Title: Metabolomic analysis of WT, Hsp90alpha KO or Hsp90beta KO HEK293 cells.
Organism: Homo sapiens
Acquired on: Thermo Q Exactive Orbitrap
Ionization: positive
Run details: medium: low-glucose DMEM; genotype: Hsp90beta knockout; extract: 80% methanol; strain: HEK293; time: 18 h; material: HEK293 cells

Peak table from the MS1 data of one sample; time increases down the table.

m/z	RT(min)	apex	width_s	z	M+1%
202.107	12.46	4.1e4	37	-	-
514.836	12.46	3.2e4	36	-	-
207.159	12.46	2.9e4	311	-	-
148.034	12.48	1.5e5	17	-	-
327.069	12.48	9.8e4	15	1	37
184.081	12.48	3.5e4	45	-	-
203.150	12.50	2.2e5	25	-	-
200.032	12.50	1.1e5	16	-	-
137.065	12.50	9.0e4	35	-	-
346.040	12.50	7.2e4	17	-	-
300.084	12.50	7.0e4	16	-	-
653.785	12.50	4.2e4	26	-	-
138.066	12.50	3.9e4	331	-	-
266.073	12.52	1.0e5	16	-	-
492.008	12.52	1.0e5	18	-	-
151.070	12.52	6.6e4	16	-	-
179.048	12.52	4.2e4	62	-	-
573.820	12.52	4.0e4	28	-	-
263.052	12.52	2.8e4	15	-	-
243.026	12.54	2.8e5	17	-	-
260.053	12.54	9.9e4	12	-	-
451.166	12.54	7.0e4	18	-	-
658.740	12.54	4.5e4	28	-	-
145.049	12.54	3.3e4	16	-	-
200.932	12.54	3.0e4	39	-	-
536.165	12.54	2.7e4	301	-	-
333.086	12.56	5.6e4	51	-	-
262.139	12.56	5.0e4	15	-	-
269.072	12.56	3.9e4	15	-	-
234.098	12.56	2.7e4	315	-	-
249.046	12.58	3.4e5	21	-	-
150.067	12.58	2.0e5	35	-	-
283.019	12.58	1.2e5	21	-	-
290.145	12.58	4.0e4	17	-	-
434.886	12.58	3.1e4	27	-	-
578.775	12.58	3.0e4	27	-	-
247.047	12.60	4.6e4	57	-	-
126.074	12.60	4.5e4	320	-	-
531.863	12.60	4.4e4	35	-	-
184.064	12.60	4.2e4	26	-	-
